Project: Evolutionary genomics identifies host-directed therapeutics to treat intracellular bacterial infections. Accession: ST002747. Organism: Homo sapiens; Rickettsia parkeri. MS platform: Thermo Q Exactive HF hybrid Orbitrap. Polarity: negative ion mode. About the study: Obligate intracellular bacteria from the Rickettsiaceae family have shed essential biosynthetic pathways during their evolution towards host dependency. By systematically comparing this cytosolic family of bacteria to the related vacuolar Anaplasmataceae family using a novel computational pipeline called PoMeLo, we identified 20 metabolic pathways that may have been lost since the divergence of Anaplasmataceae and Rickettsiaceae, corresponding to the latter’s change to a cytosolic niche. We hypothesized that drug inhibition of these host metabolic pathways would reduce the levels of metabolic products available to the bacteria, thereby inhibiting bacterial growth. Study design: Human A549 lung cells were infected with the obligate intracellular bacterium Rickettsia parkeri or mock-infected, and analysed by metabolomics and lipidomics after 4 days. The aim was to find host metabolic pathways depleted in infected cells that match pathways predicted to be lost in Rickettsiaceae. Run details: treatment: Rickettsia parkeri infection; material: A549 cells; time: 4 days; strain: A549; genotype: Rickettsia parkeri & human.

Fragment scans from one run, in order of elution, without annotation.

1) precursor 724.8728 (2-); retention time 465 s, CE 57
mz = { 112.986, 180.973, 248.960, 316.948, 384.935, 452.923, 520.908 };
ab = { 100, 13, 36, 57, 29, 14, 5 };

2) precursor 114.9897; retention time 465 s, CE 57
mz = { 51.903, 77.410, 80.687, 109.330, 110.713 };
ab = { 100, 100, 91, 93, 94 };

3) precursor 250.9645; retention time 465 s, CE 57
mz = { 91.606, 98.722, 112.986, 114.990, 130.370, 141.961, 154.715, 219.442 };
ab = { 9, 10, 100, 90, 10, 10, 11, 10 };

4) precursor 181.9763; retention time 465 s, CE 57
mz = { 102.028, 112.986, 113.989, 117.024 };
ab = { 14, 53, 100, 13 };

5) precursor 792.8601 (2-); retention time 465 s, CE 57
mz = { 112.986, 180.973, 248.960, 316.948, 384.935, 452.923, 520.912, 588.897, 656.885 };
ab = { 100, 12, 38, 48, 41, 25, 13, 8, 3 };

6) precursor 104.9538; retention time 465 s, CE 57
mz = { 50.410, 59.731, 60.429, 61.931, 76.573, 90.591 };
ab = { 78, 79, 84, 86, 80, 100 };

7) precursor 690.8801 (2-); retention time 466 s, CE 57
mz = { 112.986, 180.973, 248.961, 302.693, 316.948, 384.936, 395.640, 442.694, 452.923, 494.568, 520.909, 588.903, 862.439, 1109.582 };
ab = { 100, 14, 36, 8, 28, 24, 3, 4, 17, 4, 11, 8, 4, 4 };

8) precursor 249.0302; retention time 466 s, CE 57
mz = { 112.986 };
ab = { 100 };

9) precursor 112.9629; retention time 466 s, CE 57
mz = { 50.797, 55.153, 84.991, 103.034 };
ab = { 55, 63, 100, 79 };

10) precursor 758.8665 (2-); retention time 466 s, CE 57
mz = { 112.986, 113.276, 124.284, 180.973, 248.960, 316.948, 384.935, 452.923, 520.913, 549.617, 588.898, 656.884 };
ab = { 100, 3, 4, 18, 37, 25, 20, 18, 17, 4, 12, 6 };

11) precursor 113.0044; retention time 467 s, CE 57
mz = { 52.516, 55.457, 59.367, 68.772, 84.991, 97.350 };
ab = { 50, 51, 56, 55, 100, 51 };

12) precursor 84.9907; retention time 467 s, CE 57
mz = { 54.955 };
ab = { 100 };

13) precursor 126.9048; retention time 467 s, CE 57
mz = { 52.447, 55.697, 87.793, 121.815, 126.905 };
ab = { 2, 2, 3, 3, 100 };

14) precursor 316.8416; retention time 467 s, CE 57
mz = { 112.986, 180.973 };
ab = { 100, 8 };

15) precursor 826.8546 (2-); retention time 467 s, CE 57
mz = { 113.838, 127.158, 144.779, 180.973, 218.989, 248.961, 316.948, 384.936, 452.924, 520.907, 588.900, 656.886, 724.869, 792.860 };
ab = { 7, 8, 9, 55, 10, 100, 78, 41, 47, 54, 52, 26, 13, 17 };

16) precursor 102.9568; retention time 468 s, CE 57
mz = { 55.025, 70.592, 85.079 };
ab = { 92, 86, 100 };

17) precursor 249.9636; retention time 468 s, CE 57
mz = { 55.409, 84.711, 112.986, 113.989, 138.352, 172.269 };
ab = { 3, 3, 100, 94, 3, 4 };

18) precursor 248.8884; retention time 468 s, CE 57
mz = { 112.986 };
ab = { 100 };

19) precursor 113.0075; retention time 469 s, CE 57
mz = { 55.234, 56.539, 59.321, 66.043, 84.991, 88.542 };
ab = { 95, 63, 75, 70, 100, 77 };

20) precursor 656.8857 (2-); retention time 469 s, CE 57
mz = { 112.986, 180.973, 248.960, 316.948, 384.935, 452.924 };
ab = { 100, 11, 61, 50, 20, 5 };

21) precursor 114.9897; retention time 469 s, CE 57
mz = { 51.789, 83.998, 89.381, 103.021 };
ab = { 97, 100, 98, 85 };

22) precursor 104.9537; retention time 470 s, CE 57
mz = { 57.191, 100.249 };
ab = { 99, 100 };

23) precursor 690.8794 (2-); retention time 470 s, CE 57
mz = { 112.986, 180.973, 248.961, 271.376, 302.706, 316.948, 384.935, 452.922, 520.907, 588.902, 1225.294 };
ab = { 100, 16, 33, 3, 4, 25, 17, 17, 11, 7, 3 };

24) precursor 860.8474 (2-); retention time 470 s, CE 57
mz = { 180.973, 248.960, 248.988, 316.948, 384.935, 452.923, 452.996, 520.911, 588.897, 656.887, 724.877, 792.853, 860.842, 1541.536 };
ab = { 30, 56, 4, 100, 83, 66, 4, 46, 22, 11, 10, 8, 4, 3 };

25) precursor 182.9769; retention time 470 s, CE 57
mz = { 60.038, 71.014, 112.986, 114.990 };
ab = { 26, 28, 66, 100 };

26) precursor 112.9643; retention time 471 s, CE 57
mz = { 60.059, 68.996, 83.922, 84.991 };
ab = { 5, 13, 7, 100 };

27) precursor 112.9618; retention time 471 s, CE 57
mz = { 68.996, 84.991, 107.110, 110.975 };
ab = { 17, 100, 7, 7 };

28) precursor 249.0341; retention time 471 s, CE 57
mz = { 112.986 };
ab = { 100 };

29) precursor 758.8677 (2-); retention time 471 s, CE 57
mz = { 112.985, 133.135, 148.211, 161.967, 180.973, 248.960, 316.946, 384.936, 452.924, 520.910, 588.897, 656.883, 724.870, 870.168 };
ab = { 100, 3, 3, 3, 18, 37, 26, 20, 16, 14, 13, 9, 5, 4 };

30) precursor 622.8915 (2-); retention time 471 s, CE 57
mz = { 93.587, 112.986, 155.934, 179.428, 180.972, 248.960, 274.417, 316.947, 384.935, 792.030, 826.720 };
ab = { 7, 100, 9, 8, 12, 29, 8, 25, 19, 10, 9 };

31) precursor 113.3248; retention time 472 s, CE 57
mz = { 54.248, 58.957, 76.957, 84.833, 98.150, 102.202 };
ab = { 75, 80, 87, 100, 85, 79 };

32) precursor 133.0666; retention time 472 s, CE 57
mz = { 59.894, 90.078, 94.869, 133.067 };
ab = { 25, 21, 25, 100 };

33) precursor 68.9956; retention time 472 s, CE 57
mz = { 65.221, 68.996 };
ab = { 88, 100 };

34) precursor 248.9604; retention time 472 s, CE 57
mz = { 112.986 };
ab = { 100 };

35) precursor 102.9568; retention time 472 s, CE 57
mz = { 50.031, 74.962, 79.295 };
ab = { 97, 100, 91 };

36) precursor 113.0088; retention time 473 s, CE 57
mz = { 51.919, 77.362, 81.276, 82.097, 84.991, 97.299 };
ab = { 48, 49, 50, 45, 100, 48 };

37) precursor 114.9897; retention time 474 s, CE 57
mz = { 60.643, 72.530, 87.844, 103.122 };
ab = { 78, 100, 74, 81 };

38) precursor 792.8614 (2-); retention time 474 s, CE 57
mz = { 112.986, 180.973, 248.960, 316.948, 384.935, 452.923, 520.909, 588.898, 656.882 };
ab = { 100, 11, 37, 43, 44, 23, 13, 5, 3 };

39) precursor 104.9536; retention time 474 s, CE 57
mz = { 54.952, 61.480, 63.395, 68.563 };
ab = { 95, 96, 91, 100 };

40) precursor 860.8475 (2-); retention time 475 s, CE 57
mz = { 180.973, 211.705, 248.961, 282.041, 302.684, 302.717, 316.948, 384.935, 452.924, 520.909, 588.895, 656.882, 724.870, 792.861 };
ab = { 42, 5, 82, 5, 9, 5, 100, 92, 72, 37, 26, 17, 10, 11 };

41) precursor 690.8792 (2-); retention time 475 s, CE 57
mz = { 100.858, 112.986, 129.600, 180.973, 248.961, 316.949, 384.934, 452.923, 520.910, 563.514, 588.901, 794.458, 908.957 };
ab = { 4, 100, 4, 20, 37, 21, 17, 17, 11, 4, 6, 5, 5 };

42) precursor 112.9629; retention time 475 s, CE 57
mz = { 59.965, 68.996, 84.991 };
ab = { 6, 29, 100 };

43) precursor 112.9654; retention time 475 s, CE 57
mz = { 53.527, 68.996, 79.562, 84.991, 90.662 };
ab = { 6, 23, 5, 100, 7 };

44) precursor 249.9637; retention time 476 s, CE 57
mz = { 112.986, 113.989, 192.806 };
ab = { 100, 91, 6 };

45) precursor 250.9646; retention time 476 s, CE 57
mz = { 104.922, 112.986, 114.990, 121.061 };
ab = { 17, 100, 68, 14 };

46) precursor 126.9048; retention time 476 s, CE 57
mz = { 69.918, 88.922, 126.905 };
ab = { 1, 2, 100 };

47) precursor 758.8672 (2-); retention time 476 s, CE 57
mz = { 112.986, 180.973, 216.627, 248.960, 302.701, 316.948, 384.935, 452.922, 515.561, 520.910, 588.900, 656.885, 891.349, 1292.571 };
ab = { 100, 16, 10, 37, 6, 28, 20, 14, 4, 15, 12, 8, 4, 4 };

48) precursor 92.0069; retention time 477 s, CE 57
mz = { 54.525 };
ab = { 100 };

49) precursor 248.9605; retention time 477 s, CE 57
mz = { 112.986 };
ab = { 100 };

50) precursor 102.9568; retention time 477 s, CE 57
mz = { 55.467, 67.750, 83.995 };
ab = { 72, 74, 100 };

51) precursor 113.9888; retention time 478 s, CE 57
mz = { 52.922, 85.724 };
ab = { 85, 100 };

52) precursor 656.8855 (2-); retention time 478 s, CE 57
mz = { 112.986, 180.973, 223.494, 248.960, 248.988, 316.948, 384.935 };
ab = { 100, 16, 3, 70, 5, 56, 17 };

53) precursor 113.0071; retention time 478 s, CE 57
mz = { 63.004, 68.996, 83.992, 104.024, 104.916 };
ab = { 18, 100, 21, 19, 21 };

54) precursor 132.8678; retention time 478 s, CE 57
mz = { 71.014, 115.004, 132.868 };
ab = { 2, 4, 100 };

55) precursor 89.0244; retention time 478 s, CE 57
mz = { 74.981, 89.024 };
ab = { 6, 100 };

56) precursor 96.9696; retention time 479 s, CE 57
mz = { 78.959, 96.970 };
ab = { 100, 13 };

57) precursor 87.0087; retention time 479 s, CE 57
mz = { 76.445, 87.009 };
ab = { 91, 100 };

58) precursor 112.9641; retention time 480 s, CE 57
mz = { 68.361, 68.996, 71.446, 84.991, 89.261 };
ab = { 3, 100, 3, 13, 3 };

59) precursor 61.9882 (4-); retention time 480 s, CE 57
mz = { 51.827, 52.218, 52.694, 56.701, 57.064, 60.141, 61.988, 71.920, 76.430, 119.727, 130.634 };
ab = { 1, 1, 1, 1, 1, 1, 100, 1, 1, 1, 1 };

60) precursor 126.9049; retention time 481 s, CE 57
mz = { 63.947, 126.905 };
ab = { 1, 100 };

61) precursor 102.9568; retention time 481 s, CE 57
mz = { 50.060, 51.514, 87.925, 88.288, 90.492 };
ab = { 68, 75, 100, 79, 75 };

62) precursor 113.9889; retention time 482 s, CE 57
mz = { 53.844, 53.865, 67.331, 68.354, 76.865 };
ab = { 96, 93, 85, 93, 100 };

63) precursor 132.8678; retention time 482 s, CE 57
mz = { 56.058, 71.014, 115.004, 132.868 };
ab = { 1, 2, 4, 100 };

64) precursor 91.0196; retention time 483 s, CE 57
mz = { 62.329, 67.935, 74.461 };
ab = { 100, 96, 98 };

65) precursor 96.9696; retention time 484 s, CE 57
mz = { 78.959, 96.970 };
ab = { 100, 10 };

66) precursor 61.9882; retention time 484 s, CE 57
mz = { 61.988 };
ab = { 100 };

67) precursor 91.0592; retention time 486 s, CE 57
mz = { 67.938, 68.578, 91.059 };
ab = { 2, 2, 100 };

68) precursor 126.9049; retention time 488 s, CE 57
mz = { 66.086, 91.037, 126.905 };
ab = { 1, 1, 100 };

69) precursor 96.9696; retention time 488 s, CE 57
mz = { 78.959, 96.970 };
ab = { 100, 11 };

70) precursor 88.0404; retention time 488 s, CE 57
mz = { 87.238, 88.040 };
ab = { 11, 100 };

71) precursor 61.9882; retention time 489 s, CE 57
mz = { 61.988 };
ab = { 100 };

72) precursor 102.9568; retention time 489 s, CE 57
mz = { 51.843, 59.522, 66.819, 87.925 };
ab = { 82, 94, 88, 100 };

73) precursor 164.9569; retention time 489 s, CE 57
mz = { 65.635, 78.959, 81.190, 85.217, 96.970, 114.678, 154.701 };
ab = { 4, 75, 4, 4, 100, 5, 5 };

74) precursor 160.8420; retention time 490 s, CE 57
mz = { 92.053, 98.883, 120.051, 160.842 };
ab = { 3, 3, 3, 100 };

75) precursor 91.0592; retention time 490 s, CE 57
mz = { 63.206, 91.059 };
ab = { 14, 100 };

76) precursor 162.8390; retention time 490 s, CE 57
mz = { 92.996, 118.992, 152.523, 162.839 };
ab = { 5, 3, 2, 100 };

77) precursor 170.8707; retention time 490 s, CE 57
mz = { 126.881 };
ab = { 100 };

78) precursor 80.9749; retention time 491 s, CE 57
mz = { 68.650 };
ab = { 100 };

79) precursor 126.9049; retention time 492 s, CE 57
mz = { 126.882, 126.905, 126.934 };
ab = { 6, 100, 2 };

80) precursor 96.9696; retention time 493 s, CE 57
mz = { 78.959, 96.970 };
ab = { 100, 11 };

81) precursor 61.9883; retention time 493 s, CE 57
mz = { 61.988 };
ab = { 100 };

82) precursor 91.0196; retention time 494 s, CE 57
mz = { 51.500, 59.393 };
ab = { 95, 100 };

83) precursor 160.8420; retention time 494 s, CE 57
mz = { 52.125, 90.667, 108.862, 122.686, 137.221, 160.842 };
ab = { 9, 7, 8, 7, 8, 100 };

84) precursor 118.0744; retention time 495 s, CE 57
mz = { 72.009, 74.025 };
ab = { 60, 100 };

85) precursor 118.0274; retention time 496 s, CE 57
mz = { 72.009, 74.025 };
ab = { 61, 100 };

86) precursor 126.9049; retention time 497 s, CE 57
mz = { 66.949, 126.905 };
ab = { 1, 100 };

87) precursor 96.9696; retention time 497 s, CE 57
mz = { 78.959, 96.970 };
ab = { 100, 12 };

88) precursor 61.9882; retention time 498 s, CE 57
mz = { 61.988 };
ab = { 100 };

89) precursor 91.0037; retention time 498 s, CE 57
mz = { 81.238 };
ab = { 100 };

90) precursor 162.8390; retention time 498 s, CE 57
mz = { 56.075, 75.971, 81.897, 92.996, 118.993, 150.126, 157.186, 162.839 };
ab = { 3, 3, 4, 5, 9, 3, 3, 100 };

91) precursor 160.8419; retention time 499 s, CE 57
mz = { 65.269, 118.446, 150.304, 160.842 };
ab = { 3, 3, 3, 100 };
